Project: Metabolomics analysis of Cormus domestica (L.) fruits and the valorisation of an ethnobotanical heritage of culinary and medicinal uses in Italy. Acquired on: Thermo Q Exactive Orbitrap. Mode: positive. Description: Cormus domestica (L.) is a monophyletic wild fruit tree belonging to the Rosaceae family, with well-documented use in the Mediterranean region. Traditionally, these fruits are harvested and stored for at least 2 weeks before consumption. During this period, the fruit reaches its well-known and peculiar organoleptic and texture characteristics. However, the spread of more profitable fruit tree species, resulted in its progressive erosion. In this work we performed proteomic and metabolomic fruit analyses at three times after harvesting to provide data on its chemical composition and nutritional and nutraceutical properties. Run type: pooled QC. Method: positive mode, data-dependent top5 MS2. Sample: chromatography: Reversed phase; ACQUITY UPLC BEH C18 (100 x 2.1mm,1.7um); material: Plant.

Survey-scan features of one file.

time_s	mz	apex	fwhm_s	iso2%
31	112.9996	1.5e6	3	-
31	292.0912	1.5e6	5	-
31	95.0489	1.3e6	7	-
31	121.0282	7.9e5	10	-
32	527.1575	6.8e6	4	-
32	385.1312	5.6e6	6	-
32	119.0700	5.1e6	6	-
32	72.0806	5.0e6	3	-
32	71.0490	4.2e6	9	-
32	137.0806	4.0e6	6	-
32	522.2022	4.0e6	3	-
32	105.0545	3.6e6	5	-
32	121.0645	3.1e6	3	-
32	277.0901	2.7e6	6	-
32	173.0808	2.4e6	9	-
32	71.0126	2.3e6	8	-
32	195.0864	2.2e6	6	-
32	343.1231	2.0e6	6	-
32	250.1281	1.9e6	4	-
32	291.0472	1.4e6	5	-
32	131.0102	1.3e6	5	-
32	246.1444	1.3e6	3	-
32	123.0649	1.3e6	8	-
32	149.0805	1.1e6	4	-
32	144.0370	1.0e6	14	-
32	275.0734	4.7e6	4	-
32	261.0950	4.2e6	7	-
32	290.0756	3.3e6	3	-
32	212.1124	3.2e6	7	-
32	191.0911	3.0e6	7	-
32	395.0791	2.9e6	4	-
32	143.0700	2.3e6	10	-
32	291.0835	2.3e6	3	-
32	395.1152	2.0e6	4	-
32	349.1102	1.9e6	5	-
32	155.0700	1.7e6	15	-
32	119.0337	1.3e6	19	-
32	155.0337	1.2e6	14	-
32	287.0762	1.2e6	8	-
32	138.0911	1.2e6	5	-
32	239.1484	8.6e5	11	-
33	377.0052	2.1e6	2	-
33	197.1281	1.8e6	35	-
33	409.1312	1.8e6	4	-
33	196.0813	1.7e6	11	-
33	211.1438	1.6e6	146	-
33	251.1848	1.5e6	6	-
33	151.0963	1.4e6	17	-
33	245.1282	1.3e6	52	-
33	104.0421	1.2e6	15	-
33	299.2577	8.3e5	11	-
34	125.0231	6.4e6	17	-
34	245.0627	5.1e6	7	-
34	335.0943	4.2e6	5	-
34	172.9844	3.9e6	3	-
34	159.0285	2.8e6	15	-
34	107.0701	2.4e6	7	-
34	316.1234	2.2e6	7	-
34	219.0846	2.2e6	8	-
34	201.0365	2.2e6	21	-
34	141.0179	2.0e6	15	-
34	492.1917	1.8e6	5	-
34	368.0030	1.6e6	5	-
34	256.1019	1.4e6	6	-
34	267.0544	1.2e6	3	-
34	344.1547	1.1e6	6	-
34	170.0418	9.5e5	3	-
34	124.0391	5.0e6	12	-
34	152.0550	4.4e6	5	-
34	135.0285	3.9e6	7	-
34	305.0854	3.5e6	8	-
34	330.1390	3.4e6	4	-
34	497.1469	3.0e6	7	-
34	268.1386	2.5e6	6	-
34	293.0081	2.3e6	5	-
34	240.1436	2.3e6	5	-
34	240.1073	2.2e6	10	-
34	322.9697	2.1e6	4	-
34	306.9967	1.5e6	4	-
34	256.1386	1.3e6	5	-
34	192.0501	1.2e6	7	-
34	340.1232	1.2e6	4	-
34	244.0336	1.1e6	4	-
34	117.0180	9.7e5	5	-
34	324.9695	9.2e5	3	-
34	226.0916	9.1e5	6	-
34	369.0111	9.0e5	5	-
34	97.0313	5.7e5	6	-
35	321.9613	3.9e6	4	-
35	238.1281	3.7e6	5	-
35	189.0756	2.7e6	8	-
35	154.0020	2.7e6	3	-
35	177.0228	1.6e6	5	-
35	176.1278	1.6e6	16	-
35	300.1286	1.2e6	5	-
35	85.0311	1.2e6	10	-
35	270.1544	1.2e6	8	-
35	277.9716	1.1e6	3	-
35	379.9667	1.1e6	4	-
35	330.9631	1.1e6	3	-
35	162.0476	9.4e5	15	-
35	328.1597	7.8e5	3	-
36	129.0521	6.3e6	6	-
36	187.0601	2.0e6	11	-
36	177.0389	1.2e6	10	-
36	127.0750	9.6e5	8	-
36	183.0047	9.2e5	3	-
36	175.0791	7.9e5	4	-
36	253.2159	5.8e5	15	-
37	372.1130	1.3e6	8	-
37	314.1805	8.5e5	5	-
37	340.1597	8.4e5	10	-
37	218.9808	7.8e5	5	-
37	326.1440	5.8e5	8	-
38	326.1805	1.5e6	8	-
38	136.0755	1.3e6	20	-
38	161.0119	1.4e6	4	-
38	176.9842	1.3e6	4	-
38	236.0760	6.3e5	5	-
38	184.9784	6.3e5	4	-
39	123.0472	3.2e6	11	-
39	152.0470	1.4e6	30	-
39	377.0685	9.7e5	10	-
39	206.0657	7.8e5	10	-
39	105.0367	7.7e5	6	-
40	290.1230	9.9e5	5	-
40	85.0311	7.4e5	13	-
41	169.0129	3.4e6	5	-
41	242.9898	7.8e5	5	-
41	454.0397	7.8e5	7	-
41	250.0917	2.8e6	5	-
41	283.2630	2.4e6	146	-
41	247.1285	1.7e6	5	-
41	187.0234	9.8e5	6	-
41	276.9863	9.4e5	6	-
41	285.2785	6.9e5	124	-
41	186.1121	6.7e5	11	-
41	156.1017	5.9e5	10	-
41	114.0265	5.3e5	18	-
42	275.0734	6.2e6	6	-
42	157.0130	6.0e6	6	-
42	241.1542	5.4e6	11	-
42	238.0917	4.3e6	5	-
42	407.0427	4.3e6	5	-
42	423.1103	3.4e6	6	-
42	255.2315	3.0e6	143	-
42	286.0918	2.3e6	7	-
42	437.9721	2.0e6	5	-
42	171.0287	1.8e6	6	-
42	121.0394	1.5e6	7	-
42	212.0073	1.3e6	5	-
42	256.1287	1.3e6	6	-
42	206.0257	1.2e6	7	-
42	220.0411	1.1e6	5	-
42	312.1285	1.1e6	18	-
42	426.0084	1.1e6	12	-
42	409.0185	1.1e6	4	-
42	176.0550	9.7e5	10	-
42	455.0477	9.5e5	5	-
42	164.0538	8.5e5	10	-
42	410.0501	8.2e5	5	-
42	274.0917	7.9e5	8	-
42	348.1285	7.8e5	6	-
42	302.0391	7.5e5	4	-
42	164.0340	7.0e5	64	-
42	445.0449	6.9e5	3	-
42	342.1754	6.8e5	9	-
42	200.0551	6.4e5	8	-
42	189.0390	6.4e5	15	-
42	292.9588	5.9e5	5	-
42	145.0968	5.5e5	3	-
42	427.0161	5.4e5	6	-
43	273.0213	4.7e6	6	-
43	319.0996	3.6e6	8	-
43	268.0660	3.1e6	8	-
43	302.0866	1.4e6	6	-
43	291.9509	1.3e6	7	-
43	314.1441	1.3e6	8	-
43	284.1700	1.2e6	12	-
43	228.0838	1.1e6	6	-
43	175.1075	7.9e5	6	-
44	332.1336	8.4e5	6	-
44	157.0859	5.8e5	11	-
44	324.1649	5.5e5	28	-
44	338.1805	5.9e6	11	-
44	233.1128	6.6e5	6	-
45	157.0469	2.1e6	10	-
45	142.0497	1.1e6	13	-
45	139.0751	1.1e6	22	-
45	125.9860	6.6e5	14	-
45	177.9920	5.9e5	9	-
46	439.1781	2.6e6	6	-
46	245.0763	7.9e5	8	-
46	390.1367	7.7e5	7	-
46	133.0344	6.5e5	19	-
46	233.0875	6.2e5	14	-
47	280.9952	1.1e6	22	-
47	214.0593	8.9e5	11	-
47	288.9891	8.5e5	17	-
47	164.9842	7.4e5	21	-
47	308.0189	7.1e5	17	-
47	282.9956	5.7e5	20	-
48	173.0285	1.7e6	20	-
48	149.9526	1.1e6	18	-
48	158.9629	9.6e5	21	-
48	184.9852	8.3e5	15	-
48	249.0452	6.6e5	20	-
48	173.9846	5.5e5	16	-
48	279.9873	8.9e5	14	-
48	200.0440	7.8e5	6	-
48	151.9494	7.5e5	21	-
50	261.9767	5.9e5	13	-
51	309.0267	5.9e5	23	-
51	180.0629	5.6e5	6	-
52	157.0832	1.3e6	9	-
52	241.2158	6.0e5	140	-
52	180.1016	4.8e6	6	-
52	188.0551	4.2e6	11	-
52	210.0370	3.4e6	11	-
52	170.0445	2.8e6	11	-
52	117.0908	1.2e6	14	-
52	257.0628	1.0e6	10	-
52	273.0941	9.2e5	19	-
52	135.1013	9.0e5	14	-
52	138.0911	7.8e5	13	-
52	81.0697	7.4e5	34	-
52	198.0732	5.7e5	10	-
53	182.0287	5.6e5	14	-
54	141.9584	1.9e6	20	-
54	172.9766	1.5e6	14	-
54	144.9972	7.8e5	21	-
55	142.9492	6.8e5	20	-
55	248.9689	5.3e5	8	-
56	163.9763	4.7e6	15	-
56	166.0707	3.1e6	10	-
56	102.9701	2.3e6	21	-
56	85.0646	2.1e6	24	-
56	149.0806	1.4e6	13	-
56	134.9962	1.4e6	20	-
56	150.9685	1.3e6	21	-
56	172.9922	1.3e6	15	-
56	140.9522	1.0e6	21	-
56	119.0188	1.0e6	21	-
56	232.9965	8.5e5	5	-
56	233.1493	8.2e5	9	-
56	160.9596	6.4e5	17	-
56	193.0080	5.6e5	16	-
56	149.0443	2.9e6	17	-
56	159.9689	8.6e5	19	-
56	148.9755	8.4e5	20	-
56	293.0545	7.5e5	24	-
57	301.0891	2.9e6	18	-
57	317.0839	1.8e6	19	-
57	169.0129	1.4e6	5	-
58	333.1152	6.5e5	22	-
58	204.0501	5.5e5	5	-
59	200.0802	1.8e6	8	-
59	169.0619	1.4e6	8	-
59	153.0545	1.0e6	70	-
59	324.0499	8.3e5	9	-
59	148.0390	7.5e5	135	-
59	352.0813	6.2e5	6	-
59	315.0551	5.9e5	8	-
59	147.0488	5.7e5	6	-
59	227.2003	5.6e5	159	-
60	198.9941	4.5e6	9	-
60	155.0463	2.4e6	9	-
60	197.9945	1.9e6	9	-
60	202.9897	1.7e6	9	-
60	251.1067	1.1e6	7	-
60	199.9928	8.6e5	8	-
60	124.9657	7.6e5	8	-
60	299.2942	6.9e5	123	-
60	146.0410	5.9e5	8	-
60	140.0340	5.3e5	12	-
60	203.0910	1.5e6	13	-
60	194.9957	5.8e5	9	-
60	214.0958	5.8e5	4	-
61	280.0601	4.2e6	8	-
61	206.1020	3.1e6	12	-
61	213.0880	1.4e6	6	-
61	171.0651	1.4e6	6	-
61	168.0878	1.3e6	6	-
61	284.0987	1.1e6	6	-
61	177.0606	6.8e5	9	-
61	189.9920	6.5e5	9	-
61	147.0938	5.9e5	6	-
61	176.0308	5.6e5	8	-
62	281.0683	3.2e6	8	43
62	126.0617	1.0e6	6	-
62	291.0590	8.3e5	7	-
62	350.0655	5.9e5	5	-
63	119.0539	3.8e6	7	-
63	235.0625	3.1e6	8	-
63	110.0486	2.6e6	7	-
63	315.1277	2.0e6	7	-
63	190.0284	1.9e6	8	-
63	234.0546	1.8e6	7	-
63	249.1180	1.7e6	8	-
63	257.0859	1.7e6	8	-
63	289.0622	1.5e6	7	-
63	284.1337	1.2e6	9	-
63	205.1013	1.2e6	8	-
63	217.1069	9.8e5	8	-
63	302.0861	7.9e5	5	-
63	139.0332	6.4e5	7	-
63	101.0434	6.0e5	6	-
63	243.0566	5.9e5	6	-
63	285.0638	5.6e5	7	-
64	190.9998	5.1e6	9	-
64	193.0381	2.7e6	9	-
64	200.9909	2.6e6	9	-
64	159.0500	1.5e6	9	-
64	207.0440	1.5e6	9	-
64	193.0004	1.3e6	12	-
64	199.0442	1.3e6	9	-
64	208.0025	9.2e5	9	-
64	207.0538	9.2e5	9	-
64	204.0078	7.9e5	9	-
64	271.0391	7.6e5	7	-
64	232.0030	6.6e5	8	-
64	292.0237	5.9e5	7	-
64	355.1019	5.4e5	7	-
64	179.0701	1.6e6	154	-
64	222.0182	1.4e6	12	-
64	312.1649	7.9e5	9	-
64	213.0232	6.9e5	9	-
64	424.2172	6.3e5	7	-
64	154.0835	6.0e5	7	-
65	567.2256	8.2e5	7	-
66	234.1333	1.6e6	11	-
66	167.0310	6.8e5	111	-
67	293.1228	2.9e6	10	-
67	152.0704	2.9e6	5	-
67	607.2203	2.3e6	6	-
67	331.0786	1.8e6	13	-
67	287.9898	5.7e5	20	-
69	224.1125	2.9e6	13	-
69	124.0756	1.3e6	8	-
69	155.0701	5.6e5	72	-
70	152.0704	3.6e6	4	-
70	294.1544	1.7e6	14	-
70	113.1072	6.9e5	8	-
71	252.1438	1.3e6	14	-
71	164.0915	7.9e5	10	-
71	399.1257	7.9e5	6	-
71	326.0925	6.6e5	21	-
71	333.0787	7.3e5	8	-
74	249.0453	6.0e5	83	-
75	279.9874	7.5e5	86	-
76	202.1071	1.9e6	17	-
76	320.1336	1.3e6	13	-
76	203.1388	9.0e5	6	-
76	212.0526	6.4e5	12	-
76	313.0890	6.2e5	10	-
77	298.1858	1.7e6	10	-
77	265.0229	1.6e6	103	-
77	270.1544	1.3e6	11	-
77	253.1279	1.3e6	12	-
77	280.9954	1.0e6	80	-
77	291.0838	9.5e5	11	-
81	189.1231	9.1e5	8	-
82	173.0780	2.5e6	18	-
82	85.0646	2.0e6	13	-
82	257.2472	1.6e6	126	-
82	188.1279	1.0e6	20	-
82	196.1541	9.1e5	18	-
82	296.1338	5.3e5	17	-
83	268.1025	6.5e6	16	-
83	233.0653	5.3e6	17	-
83	153.0520	2.8e6	22	-
83	148.0966	8.5e5	22	-
85	215.0547	6.4e6	17	-
85	263.0759	1.1e6	11	-
85	289.0318	8.4e5	16	-
85	399.1258	8.4e5	9	-
85	303.0684	7.7e5	8	-
85	169.0496	6.1e5	9	-
85	234.0686	5.4e5	16	-
86	251.0759	1.5e6	9	-
86	190.1435	7.2e5	14	-
87	325.0891	4.3e6	21	-
87	159.1126	8.9e5	18	-
91	130.9649	8.4e5	27	-
91	257.0992	5.8e5	26	-
91	139.0388	1.9e6	25	-
91	318.1177	6.3e5	7	-
92	323.0734	1.1e6	6	-
92	287.1098	7.0e5	22	-
93	231.0836	5.8e6	9	-
94	383.1156	7.0e5	34	-
94	254.1595	6.2e5	14	-
95	130.9649	9.3e5	7	-
96	185.0781	2.8e6	13	-
96	87.0803	2.5e6	12	-
96	144.9973	1.4e6	96	-
98	120.9806	1.9e6	45	-
98	136.9530	6.6e5	93	-
99	99.0551	7.3e5	170	-
100	201.1093	1.4e6	10	-
